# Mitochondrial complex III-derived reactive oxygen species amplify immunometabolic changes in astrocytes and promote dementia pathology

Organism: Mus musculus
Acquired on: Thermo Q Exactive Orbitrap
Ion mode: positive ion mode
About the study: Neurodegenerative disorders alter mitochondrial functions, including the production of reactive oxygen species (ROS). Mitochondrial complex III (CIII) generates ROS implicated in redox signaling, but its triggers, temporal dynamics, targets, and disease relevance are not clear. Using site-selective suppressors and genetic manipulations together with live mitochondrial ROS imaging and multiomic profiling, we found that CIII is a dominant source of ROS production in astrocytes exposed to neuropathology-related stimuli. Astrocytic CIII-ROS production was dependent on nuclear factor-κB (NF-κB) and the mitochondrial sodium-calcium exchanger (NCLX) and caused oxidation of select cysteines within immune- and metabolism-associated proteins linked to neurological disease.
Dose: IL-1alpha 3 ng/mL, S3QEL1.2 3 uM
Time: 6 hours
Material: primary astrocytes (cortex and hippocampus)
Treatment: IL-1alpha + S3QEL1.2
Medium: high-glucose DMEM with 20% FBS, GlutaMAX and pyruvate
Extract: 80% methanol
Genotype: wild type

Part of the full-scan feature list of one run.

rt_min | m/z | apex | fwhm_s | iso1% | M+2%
13.64 | 295.996 | 1.2e5 | 13 | - | -
13.64 | 402.977 | 5.0e4 | 13 | - | -
13.68 | 404.025 | 3.1e5 | 15 | 11 | -
13.68 | 369.249 | 9.4e4 | 25 | 19 | -
13.68 | 426.007 | 5.2e4 | 15 | - | -
13.70 | 657.122 | 7.0e4 | 15 | 33 | -
13.73 | 248.076 | 2.0e5 | 25 | 12 | -
13.73 | 176.139 | 9.8e4 | 34 | - | -
13.73 | 319.113 | 2.9e4 | 11 | - | -
13.75 | 210.100 | 8.8e4 | 48 | - | -
13.75 | 588.073 | 6.1e4 | 15 | - | -
13.75 | 118.082 | 5.0e4 | 33 | - | -
13.75 | 733.104 | 4.6e4 | 14 | - | -
13.75 | 185.128 | 3.2e4 | 32 | - | -
13.75 | 308.109 | 2.9e4 | 17 | - | -
13.77 | 357.249 | 2.6e5 | 23 | 20 | -
13.77 | 298.187 | 1.2e5 | 18 | 16 | -
13.77 | 340.080 | 8.2e4 | 11 | - | -
13.77 | 249.071 | 7.6e4 | 11 | - | -
13.79 | 307.083 | 4.0e5 | 14 | - | -
13.79 | 366.096 | 1.8e5 | 14 | 17 | -
13.79 | 307.584 | 6.4e4 | 14 | - | -
13.79 | 651.114 | 4.6e4 | 15 | - | -
13.79 | 324.086 | 4.0e4 | 14 | - | -
13.81 | 192.050 | 2.0e5 | 13 | - | -
13.81 | 147.113 | 1.5e5 | 23 | - | -
13.81 | 799.151 | 8.6e4 | 10 | 28 | -
13.81 | 821.133 | 5.3e4 | 14 | - | -
13.81 | 306.075 | 3.9e4 | 16 | - | -
13.81 | 323.078 | 3.7e4 | 15 | - | -
13.83 | 228.026 | 1.6e5 | 13 | - | -
13.83 | 140.011 | 6.8e4 | 15 | - | -
13.83 | 182.021 | 5.1e4 | 14 | - | -
13.83 | 843.115 | 3.5e4 | 11 | - | -
13.85 | 140.995 | 1.3e5 | 14 | - | -
13.85 | 304.024 | 5.6e4 | 13 | - | -
13.85 | 413.965 | 3.6e4 | 13 | - | -
13.85 | 492.939 | 3.0e4 | 13 | - | -
13.87 | 204.027 | 2.5e5 | 14 | - | -
13.87 | 416.956 | 1.4e5 | 14 | - | -
13.87 | 394.974 | 1.2e5 | 13 | - | -
13.87 | 372.993 | 1.1e5 | 11 | - | -
13.87 | 556.137 | 1.0e5 | 14 | 24 | -
13.87 | 179.128 | 6.7e4 | 24 | - | -
13.87 | 98.984 | 4.9e4 | 15 | - | -
13.87 | 602.950 | 2.7e4 | 9 | - | -
13.89 | 264.977 | 5.2e4 | 17 | - | -
13.89 | 326.933 | 5.0e4 | 22 | - | -
13.89 | 418.920 | 3.4e4 | 12 | - | -
13.89 | 286.959 | 3.4e4 | 18 | - | -
13.89 | 291.022 | 2.9e4 | 15 | - | -
13.89 | 440.902 | 2.9e4 | 17 | - | -
13.89 | 454.941 | 2.9e4 | 12 | - | -
13.89 | 502.900 | 2.8e4 | 26 | - | -
13.92 | 404.923 | 9.9e4 | 21 | - | -
13.92 | 366.925 | 7.1e4 | 19 | - | -
13.92 | 347.973 | 5.7e4 | 19 | - | -
13.92 | 271.990 | 4.3e4 | 21 | - | -
13.92 | 406.911 | 2.9e4 | 21 | - | -
13.92 | 251.069 | 2.9e4 | 28 | - | -
13.92 | 207.081 | 2.8e4 | 27 | - | -
13.94 | 344.943 | 6.2e4 | 17 | - | -
13.94 | 350.922 | 5.0e4 | 22 | - | -
13.94 | 504.888 | 3.8e4 | 26 | - | -
13.94 | 524.882 | 3.5e4 | 26 | - | -
13.96 | 230.964 | 2.3e5 | 23 | - | -
13.96 | 328.940 | 1.4e5 | 23 | - | -
13.96 | 246.938 | 4.5e4 | 17 | - | -
13.96 | 526.871 | 3.5e4 | 22 | - | -
13.98 | 442.146 | 2.5e5 | 16 | 30 | -
13.98 | 238.038 | 1.7e5 | 13 | - | -
13.98 | 464.128 | 7.1e4 | 14 | 24 | -
13.98 | 295.093 | 4.3e4 | 13 | - | -
13.98 | 426.905 | 4.2e4 | 23 | - | -
13.98 | 468.874 | 3.1e4 | 27 | - | -
14.00 | 305.097 | 1.5e5 | 14 | - | -
14.00 | 322.965 | 4.9e4 | 25 | - | -
14.00 | 248.142 | 3.0e4 | 27 | - | -
14.02 | 327.079 | 8.1e4 | 14 | - | -
14.05 | 358.875 | 5.9e4 | 22 | - | -
14.07 | 218.150 | 7.4e4 | 20 | - | -
14.09 | 240.925 | 1.4e5 | 24 | - | -
14.09 | 436.866 | 7.9e4 | 21 | - | -
14.09 | 590.089 | 7.7e4 | 14 | 22 | -
14.11 | 330.072 | 8.9e4 | 57 | - | -
14.11 | 300.891 | 5.9e4 | 22 | - | -
14.11 | 412.894 | 4.0e4 | 27 | - | -
14.11 | 338.901 | 3.2e4 | 18 | - | -
14.13 | 380.857 | 1.2e5 | 20 | - | -
14.13 | 460.836 | 5.1e4 | 21 | - | -
14.13 | 360.883 | 4.6e4 | 20 | - | -
14.13 | 438.854 | 3.9e4 | 25 | - | -
14.13 | 220.925 | 3.5e4 | 20 | - | -
14.16 | 377.000 | 2.4e5 | 13 | - | -
14.16 | 372.045 | 1.6e5 | 13 | - | -
14.16 | 263.087 | 1.2e5 | 14 | - | -
14.16 | 478.835 | 3.3e4 | 20 | - | -
14.18 | 262.906 | 1.6e5 | 22 | - | -
14.18 | 183.974 | 1.5e5 | 25 | - | -
14.18 | 379.915 | 8.6e4 | 22 | - | -
14.18 | 164.930 | 6.8e4 | 20 | - | -
14.18 | 158.922 | 6.1e4 | 22 | - | -
14.18 | 458.847 | 5.0e4 | 21 | - | -
14.18 | 243.983 | 5.0e4 | 25 | - | -
14.18 | 496.959 | 3.6e4 | 11 | - | -
14.20 | 191.139 | 8.8e4 | 18 | - | -
14.20 | 245.076 | 3.2e4 | 14 | - | -
14.22 | 291.082 | 9.6e4 | 16 | - | -
14.22 | 313.064 | 6.8e4 | 12 | - | -
14.22 | 261.121 | 2.8e4 | 38 | - | -
14.24 | 243.158 | 2.8e4 | 22 | - | -
14.27 | 212.953 | 1.7e5 | 14 | - | -
14.27 | 310.930 | 4.1e4 | 10 | - | -
14.29 | 386.912 | 5.2e4 | 14 | - | -
14.29 | 271.053 | 4.3e4 | 14 | - | -
14.29 | 228.927 | 3.4e4 | 10 | - | -
14.29 | 450.863 | 2.7e4 | 14 | - | -
14.31 | 249.071 | 2.5e5 | 14 | 11 | -
14.31 | 380.935 | 4.4e4 | 12 | - | -
14.31 | 253.980 | 3.5e4 | 15 | - | -
14.33 | 486.878 | 3.0e4 | 18 | - | -
14.33 | 329.962 | 2.8e4 | 13 | - | -
14.35 | 239.139 | 2.4e5 | 221 | - | -
14.35 | 772.903 | 5.3e4 | 11 | - | -
14.35 | 268.948 | 3.8e4 | 15 | - | -
14.35 | 332.902 | 3.1e4 | 14 | - | -
14.37 | 702.897 | 9.8e4 | 20 | 27 | 18
14.37 | 246.967 | 6.5e4 | 13 | - | -
14.37 | 231.998 | 6.1e4 | 13 | - | -
14.37 | 724.878 | 5.3e4 | 22 | - | -
14.37 | 794.885 | 3.4e4 | 12 | - | -
14.39 | 190.971 | 3.3e5 | 14 | - | -
14.39 | 210.016 | 2.6e5 | 11 | - | -
14.39 | 604.920 | 1.9e5 | 18 | 24 | 17
14.39 | 186.016 | 1.7e5 | 14 | - | -
14.39 | 192.005 | 1.2e5 | 11 | - | -
14.39 | 674.929 | 6.4e4 | 11 | - | -
14.39 | 669.984 | 5.2e4 | 11 | - | -
14.39 | 348.915 | 5.0e4 | 18 | - | -
14.39 | 990.915 | 4.9e4 | 11 | - | -
14.39 | 150.979 | 4.2e4 | 13 | - | -
14.39 | 561.969 | 2.8e4 | 13 | - | -
14.42 | 523.971 | 3.7e5 | 18 | 21 | 13
14.42 | 506.943 | 2.0e5 | 15 | 30 | 27
14.42 | 444.031 | 1.9e5 | 18 | 13 | -
14.42 | 524.955 | 1.5e5 | 17 | - | -
14.42 | 528.941 | 1.2e5 | 22 | - | -
14.42 | 564.998 | 1.1e5 | 17 | 24 | 17
14.42 | 310.920 | 7.8e4 | 13 | - | -
14.42 | 541.982 | 4.8e4 | 18 | - | -
14.42 | 522.931 | 4.5e4 | 13 | - | -
14.42 | 207.081 | 3.4e4 | 13 | - | -
14.42 | 569.953 | 3.1e4 | 15 | - | -
14.44 | 621.939 | 1.2e5 | 13 | 17 | 21
14.44 | 626.903 | 9.7e4 | 22 | 22 | 17
14.44 | 181.061 | 3.2e4 | 89 | - | -
14.44 | 292.042 | 2.9e4 | 8 | - | -
14.44 | 775.211 | 2.9e4 | 22 | - | -
14.46 | 719.915 | 7.4e4 | 13 | 24 | 26
14.46 | 265.982 | 2.8e4 | 19 | - | -
14.46 | 599.978 | 2.7e4 | 17 | - | -
14.48 | 133.028 | 1.1e5 | 11 | - | -
14.48 | 252.977 | 7.0e4 | 11 | - | -
14.48 | 248.021 | 4.3e4 | 9 | - | -
14.48 | 176.961 | 3.1e4 | 19 | - | -
14.50 | 183.965 | 2.3e5 | 19 | - | -
14.50 | 137.983 | 1.4e5 | 11 | - | -
14.50 | 244.023 | 8.4e4 | 17 | - | -
14.50 | 257.932 | 7.3e4 | 14 | - | -
14.50 | 374.941 | 5.5e4 | 11 | - | -
14.50 | 256.927 | 4.8e4 | 18 | - | -
14.50 | 179.009 | 4.1e4 | 11 | - | -
14.50 | 243.026 | 2.9e4 | 30 | - | -
14.52 | 142.938 | 3.2e5 | 19 | - | -
14.52 | 278.909 | 5.7e4 | 24 | - | -
14.52 | 224.991 | 3.6e4 | 17 | - | -
14.52 | 278.861 | 3.0e4 | 13 | - | -
14.54 | 431.890 | 4.2e4 | 13 | - | -
14.54 | 617.064 | 3.5e4 | 13 | - | -
14.56 | 262.887 | 1.2e5 | 17 | - | -
14.56 | 300.974 | 5.5e4 | 20 | - | -
14.56 | 357.924 | 5.0e4 | 23 | - | -
14.56 | 158.912 | 3.9e4 | 19 | - | -
14.56 | 318.892 | 2.8e4 | 23 | - | -
14.59 | 253.046 | 4.4e4 | 15 | - | -
14.59 | 414.873 | 3.4e4 | 19 | - | -
14.59 | 262.050 | 3.2e4 | 40 | - | -
14.59 | 436.857 | 2.8e4 | 10 | - | -
14.61 | 507.961 | 7.4e4 | 28 | - | -
14.61 | 164.920 | 4.2e4 | 18 | - | -
14.63 | 505.960 | 3.3e5 | 17 | - | -
14.63 | 546.987 | 1.9e5 | 15 | 19 | 12
14.63 | 522.987 | 1.4e5 | 17 | 21 | -
14.63 | 247.093 | 8.7e4 | 136 | - | -
14.63 | 155.079 | 6.7e4 | 22 | - | -
14.63 | 501.018 | 3.4e4 | 15 | - | -
14.63 | 616.081 | 3.2e4 | 12 | - | -
14.65 | 603.937 | 1.8e5 | 15 | 18 | 16
14.65 | 262.897 | 4.8e4 | 14 | - | -
14.65 | 207.081 | 3.1e4 | 10 | - | -
